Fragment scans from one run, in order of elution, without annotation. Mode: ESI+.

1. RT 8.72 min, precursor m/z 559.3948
strong (>30%): 313.176 341.207 359.214 513.352 514.359 557.340
medium (5-30%): 123.041 129.064 167.076 177.036 179.043 194.128 203.104 219.130 223.133 237.106 239.123 249.144 253.080 271.156 275.162 283.148 301.209 302.214 309.245 314.180 315.192 316.252 329.171 330.168 342.215 345.210 345.236 443.277 515.359 557.378

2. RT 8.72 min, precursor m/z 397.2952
strong (>30%): 113.959 113.976 118.941 127.002 128.971 129.995 143.083 152.977 153.021 155.083 161.103 163.113 175.076 195.110 219.110 224.107 259.942 265.101 285.224 291.234 302.175 305.161 306.247 313.169 314.023 331.166 333.176 337.136 350.189 353.242 356.258 372.235 379.337 394.339 395.161 395.249

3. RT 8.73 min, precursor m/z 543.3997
strong (>30%): 193.121 237.108 275.161 499.335
medium (5-30%): 133.062 151.074 173.089 178.101 194.125 234.157 235.129 238.113 245.160 261.146 267.158 276.162 299.163 301.192 305.255 315.196 316.193 343.223 344.228 345.240 349.232 364.015 389.266 429.304 500.339 533.806 540.374 541.345 541.415
weak (<5%): 157.115 231.178 320.164

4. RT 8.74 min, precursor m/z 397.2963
strong (>30%): 141.071 144.087 144.981 153.083 154.131 159.976 160.084 161.060 163.148 176.078 179.136 186.131 195.101 199.121 200.007 207.136 220.137 221.111 227.048 251.131 259.211 268.227 269.111 271.073 295.211 303.186 315.164 349.209 353.244 354.249 355.260 369.200 372.258 377.302 394.045 395.246

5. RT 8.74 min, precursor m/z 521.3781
strong (>30%): 275.162 475.337 476.341
medium (5-30%): 107.067 122.096 125.099 149.091 149.138 175.109 197.078 221.117 223.128 233.147 233.194 262.151 276.164 277.160 277.210 289.174 318.276 331.221 343.209 345.241 346.244 347.251 349.261 375.205 376.266 411.302 457.329 476.495 482.318 507.510 518.836 519.281 519.333

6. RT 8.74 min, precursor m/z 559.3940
strong (>30%): 313.175 314.180 513.351 514.355 557.341
medium (5-30%): 122.098 135.007 171.144 195.137 205.075 219.139 237.110 251.109 261.156 271.208 275.159 288.145 297.242 301.204 315.186 325.170 329.178 330.212 331.182 341.208 342.211 343.217 351.216 353.162 359.217 360.223 375.214 404.264 443.278 458.830 515.356

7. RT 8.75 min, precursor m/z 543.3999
strong (>30%): 275.160 499.338
medium (5-30%): 143.083 179.103 193.117 199.133 218.133 224.107 234.158 235.130 237.111 238.107 262.144 276.164 277.216 285.215 301.185 315.194 343.222 344.224 345.239 371.252 383.293 390.265 390.865 459.304 477.348 481.320 497.357 498.486 500.340 501.350 507.490 515.333 540.906 541.349

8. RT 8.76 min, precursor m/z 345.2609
strong (>30%): 343.224
medium (5-30%): 92.053 115.050 133.062 135.129 137.054 147.047 147.078 147.115 157.100 175.108 175.150 181.118 187.145 201.131 201.165 211.116 225.156 229.155 237.168 239.182 249.802 255.215 263.183 269.123 275.154 277.212 281.192 282.107 283.110 313.262 317.212 327.224 329.247 342.198 343.130

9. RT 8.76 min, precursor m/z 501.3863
strong (>30%): 108.047 109.101 117.069 122.032 159.119 165.052 177.086 185.119 197.048 203.106 203.137 205.084 213.156 223.128 231.135 232.139 233.152 249.131 275.154 275.182 287.163 299.163 301.211 307.261 315.189 316.188 321.262 343.235 361.256 368.960 369.239 445.299 455.243 498.826 499.299 499.336

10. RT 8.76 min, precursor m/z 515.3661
strong (>30%): 275.160 315.191
medium (5-30%): 109.068 119.093 139.123 151.117 173.093 195.102 199.158 229.131 234.157 235.127 236.151 247.107 257.193 269.222 274.190 276.163 281.062 301.176 301.214 307.268 316.194 329.168 329.200 343.223 344.234 345.238 361.225 371.262 443.228 445.249 469.324 470.329 473.112 507.262

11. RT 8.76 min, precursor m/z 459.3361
strong (>30%): 315.193 316.195
medium (5-30%): 107.086 134.067 135.090 136.114 151.034 153.107 185.155 185.884 192.110 194.129 197.138 203.109 213.126 214.133 230.162 232.142 233.173 235.133 246.163 271.155 273.151 273.185 275.159 276.160 288.138 313.128 315.046 345.235 356.220 415.143 420.243 444.325 457.285 457.326

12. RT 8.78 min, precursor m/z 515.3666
strong (>30%): 275.161 315.192
medium (5-30%): 165.128 173.089 187.075 193.084 193.116 194.126 234.157 235.133 255.164 276.164 277.163 287.192 291.153 299.159 301.211 316.194 327.224 329.171 343.223 344.229 345.236 346.247 362.236 363.265 443.233 445.222 469.323 471.332 475.336
weak (<5%): 273.141 303.186 308.161 308.264 444.236

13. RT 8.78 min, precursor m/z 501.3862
strong (>30%): 145.101 149.094 149.144 175.137 177.073 193.080 204.111 208.102 220.112 231.139 233.155 234.168 269.186 271.247 273.161 275.166 288.213 294.122 301.210 315.189 316.185 319.184 327.181 343.223 344.220 346.254 349.142 389.253 417.262 428.211 432.153 433.362 457.331 458.329 482.298 499.336

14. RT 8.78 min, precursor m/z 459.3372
strong (>30%): 275.160 315.192
medium (5-30%): 169.047 173.093 194.125 203.101 233.118 234.157 235.021 253.159 261.092 273.138 273.177 276.168 287.198 289.154 295.181 298.145 301.210 316.196 317.203 327.300 329.199 345.229 357.209 359.213 371.268 457.290 457.328
weak (<5%): 122.094 151.068 205.201 230.020 249.182 375.205 456.429

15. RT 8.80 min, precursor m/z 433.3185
strong (>30%): 217.116 275.159
medium (5-30%): 121.067 138.064 150.028 151.070 158.102 188.984 189.121 194.135 195.101 209.148 218.117 223.140 229.987 233.112 247.128 261.147 263.138 276.167 277.172 291.125 303.207 331.221 359.214 360.220 364.242 369.284 384.232 392.231 430.291 430.343 431.109 431.257 431.314 431.768

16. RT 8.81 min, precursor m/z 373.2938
strong (>30%): 329.241 371.254
medium (5-30%): 122.047 123.045 143.118 151.111 156.089 156.111 162.062 165.078 177.110 183.081 183.167 195.120 215.145 216.891 217.146 221.188 226.964 247.153 253.116 259.105 267.250 279.130 283.194 283.242 285.217 293.678 298.165 303.228 306.247 321.190 331.192 341.318 352.687 365.155

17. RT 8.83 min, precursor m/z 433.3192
strong (>30%): 217.119 218.124 226.949 233.114 271.149 275.160 318.214 431.278
medium (5-30%): 115.054 143.011 145.060 153.075 156.885 158.107 161.129 163.006 189.129 190.091 205.121 215.095 219.171 234.119 242.986 243.184 243.206 277.056 287.197 303.197 305.262 346.241 353.252 359.219 360.220 377.251 430.293 430.795

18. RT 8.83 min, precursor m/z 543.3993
strong (>30%): 315.190 501.353
medium (5-30%): 137.096 145.098 148.120 220.183 259.169 273.179 275.161 301.179 305.248 343.225 343.262 345.239 498.987 499.333 502.351 541.350
weak (<5%): 107.086 157.100 220.112 230.117 237.079 248.176 259.130 263.164 263.212 306.265 341.182 351.258 361.231 433.324

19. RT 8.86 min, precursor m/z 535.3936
strong (>30%): 275.162 489.354
medium (5-30%): 233.155 247.131 253.147 261.069 273.151 276.167 277.173 289.187 313.145 317.206 318.214 319.221 343.221 487.337 488.333 490.357 491.361 533.349
weak (<5%): 138.064 166.087 173.131 194.132 201.151 261.145 264.165 276.205 290.223 299.197 350.195 389.256 487.295 507.217 532.340

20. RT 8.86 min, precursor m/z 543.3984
strong (>30%): 315.190 501.353
medium (5-30%): 149.128 173.089 219.100 225.112 261.140 275.158 275.204 305.248 321.240 329.211 343.224 344.229 345.239 499.338 502.356 541.349
weak (<5%): 137.142 151.111 273.147 273.175 279.233 306.251 320.214 322.241 330.214 351.244 361.231

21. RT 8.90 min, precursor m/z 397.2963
strong (>30%): 185.011 213.046 327.230 394.216 395.256
medium (5-30%): 132.050 146.069 161.060 165.022 171.115 176.044 180.075 195.082 195.949 199.076 205.099 213.017 213.124 226.066 231.166 233.067 235.125 259.185 274.205 303.190 305.246 310.156 311.304 321.322 339.175 370.222 381.273 383.308

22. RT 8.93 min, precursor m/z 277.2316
strong (>30%): 111.078 119.091 121.097 125.093 131.022 149.032 160.135 165.009 168.961 171.110 179.967 188.134 189.061 209.148 211.067 214.011 219.033 219.169 232.971 233.188 235.128 236.046 238.045 251.099 259.198 273.191 275.112 275.160 275.197
medium (5-30%): 167.108

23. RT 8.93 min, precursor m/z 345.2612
strong (>30%): 343.223
medium (5-30%): 91.055 95.084 109.103 139.107 143.989 151.114 153.043 157.101 167.083 169.101 171.115 183.030 200.156 202.095 207.038 223.167 240.233 245.153 257.149 261.221 265.185 278.250 278.884 283.204 299.209 299.256 301.187 303.231 313.124 316.086 324.720 327.210 329.258 343.060 343.126

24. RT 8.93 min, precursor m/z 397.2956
strong (>30%): 118.974 124.838 127.152 129.093 147.083 150.132 169.073 171.125 179.040 193.124 196.117 198.120 203.145 219.086 247.063 247.167 261.066 263.131 274.207 287.149 289.217 291.105 305.240 327.228 328.294 345.238 351.295 353.233 395.248
medium (5-30%): 146.107 166.079 239.090 241.190 323.180 387.727 389.752

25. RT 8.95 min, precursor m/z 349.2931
strong (>30%): 203.140 207.174 305.246 306.251 347.255
medium (5-30%): 93.071 115.041 122.102 132.088 137.131 148.806 153.124 157.097 158.071 163.067 167.089 169.102 196.990 197.132 199.163 206.160 207.139 213.014 217.091 219.104 221.155 255.171 257.222 262.186 265.195 269.980 272.103 285.220 303.224 329.244 347.181

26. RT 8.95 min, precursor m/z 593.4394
strong (>30%): 275.161 347.253 547.394 548.399
medium (5-30%): 95.009 204.151 223.129 225.151 233.111 233.146 265.141 269.132 276.163 289.176 291.180 322.257 333.242 339.191 345.237 346.246 348.253 349.250 361.237 418.311 545.368 549.404
weak (<5%): 110.034 115.041 131.050 151.078 219.177 229.155 241.141 408.238 516.369 548.466

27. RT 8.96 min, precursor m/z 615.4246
strong (>30%): 293.135 295.154 315.192 571.395
medium (5-30%): 109.101 135.118 189.124 193.096 194.129 223.127 224.101 235.127 247.088 249.145 253.147 259.132 265.143 275.163 290.111 299.161 307.111 331.179 343.219 344.229 345.237 346.240 361.233 369.245 465.289 569.377 570.437 572.403 573.417 598.368 612.394 613.348

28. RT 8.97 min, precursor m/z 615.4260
strong (>30%): 219.092 234.166 235.132 247.129 273.181 275.161 289.176 293.133 294.143 295.151 296.155 297.173 299.157 315.192 316.197 329.202 344.233 345.242 346.245 361.234 557.383 558.385 569.367 571.391 572.395 613.366
medium (5-30%): 147.044 217.117 243.206 276.164 295.248 351.183 371.261 481.262 547.389 613.412

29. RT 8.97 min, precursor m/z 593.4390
strong (>30%): 275.160 347.257 547.396 548.400
medium (5-30%): 119.045 147.119 161.017 171.063 194.126 223.130 224.130 225.145 243.029 247.165 271.169 276.164 289.176 321.172 339.184 345.240 346.247 347.189 348.259 361.240 379.233 399.202 545.388 549.404 591.388
weak (<5%): 119.082 239.125 269.108 365.124 393.094 407.206 413.183

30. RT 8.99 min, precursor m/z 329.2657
strong (>30%): 327.227
medium (5-30%): 147.081 252.169 263.236 267.212 285.215 300.255
weak (<5%): 101.055 107.967 125.098 153.063 165.070 187.139 197.152 240.085 281.196 286.283

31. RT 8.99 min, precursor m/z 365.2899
strong (>30%): 133.101 173.099 183.140 184.895 226.952 259.141 274.224 275.161 305.245 356.220 363.164 363.243 363.290
medium (5-30%): 121.064 123.076 123.096 153.090 161.093 164.159 169.119 183.159 199.104 211.121 233.150 253.191 262.154 264.117 289.193 303.255 307.959 317.244 318.243 320.146 322.268 347.174 361.244

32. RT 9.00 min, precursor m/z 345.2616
strong (>30%): 343.223
medium (5-30%): 117.067 121.102 129.069 151.004 158.091 158.129 161.096 161.126 163.110 168.985 171.118 177.107 193.102 195.111 197.781 210.229 219.212 223.146 237.227 240.230 255.069 263.183 273.183 276.165 278.914 281.184 282.194 284.277 287.191 294.845 299.263 304.129 325.186 326.296 327.230

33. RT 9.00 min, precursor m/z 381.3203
strong (>30%): 107.084 109.103 122.977 125.091 136.086 147.081 149.127 153.122 161.134 163.146 173.133 178.136 193.124 196.133 206.172 211.023 213.127 221.046 223.098 223.161 229.053 237.161 247.167 251.042 256.227 263.176 272.159 295.943 305.175 307.180 317.219 330.248 339.244 379.209 379.244 379.282

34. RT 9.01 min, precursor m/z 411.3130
strong (>30%): 342.215 343.218 353.241 354.249 371.164
medium (5-30%): 142.070 143.104 158.956 165.132 172.119 175.147 181.118 189.129 201.038 222.172 226.116 229.122 237.161 243.206 246.091 257.120 260.202 278.186 313.166 314.129 323.140 323.262 329.677 333.129 333.303 335.173 335.246 346.240 355.248 371.237 372.158

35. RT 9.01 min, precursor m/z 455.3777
strong (>30%): 109.065 133.099 144.084 150.135 160.079 191.102 196.142 234.155 235.137 243.141 257.193 275.158 285.267 303.241 306.187 315.150 315.193 316.194 328.267 329.246 343.221 377.285 389.273 391.289 452.822 453.263
medium (5-30%): 99.054 123.076 167.068 183.062 261.024 313.128 331.257 344.229 437.335 453.346

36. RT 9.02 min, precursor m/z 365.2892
strong (>30%): 109.967 133.062 137.054 143.099 145.101 159.084 163.074 165.137 166.079 171.034 187.082 189.162 234.049 262.212 277.215 281.055 282.257 284.163 286.310 287.170 296.162 299.201 301.225 303.162 305.249 319.185 319.246 323.212 326.246 327.224 362.244 362.316 363.245 363.283
medium (5-30%): 175.111 285.190

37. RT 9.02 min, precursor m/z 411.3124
strong (>30%): 342.214 353.244 354.249
medium (5-30%): 149.093 157.102 163.072 165.098 185.011 185.092 193.118 195.134 205.036 223.063 223.170 241.128 254.059 256.068 259.019 265.075 285.227 293.251 311.092 318.059 329.258 343.219 346.240 347.259 347.323 353.284 355.248 356.209 391.203 392.203 404.228 409.226 409.272

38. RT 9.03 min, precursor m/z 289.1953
strong (>30%): 107.112 116.107 131.084 133.106 135.004 140.153 160.135 192.212 193.058 195.134 223.130 234.186 242.158 243.141 248.018 253.194 273.217 283.905 286.290 287.160 287.308

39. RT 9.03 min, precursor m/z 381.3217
strong (>30%): 109.098 110.877 135.111 153.019 172.114 183.137 184.003 185.133 217.845 218.144 219.089 239.235 243.945 244.203 257.193 259.128 285.231 307.258 309.126 314.175 315.238 321.115 333.207 337.248 347.262 352.721 361.229 379.201 379.302

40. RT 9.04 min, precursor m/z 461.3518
strong (>30%): 315.192
medium (5-30%): 273.180 287.195 316.196 344.230 345.240
weak (<5%): 234.159 317.197 343.225

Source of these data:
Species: Cyanobacteria
Mass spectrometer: maXis
Preparation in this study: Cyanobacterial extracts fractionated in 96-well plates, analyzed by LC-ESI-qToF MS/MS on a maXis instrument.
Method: LC-ESI-qToF MS/MS, maXis
Data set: Cyanobacteria
Accession: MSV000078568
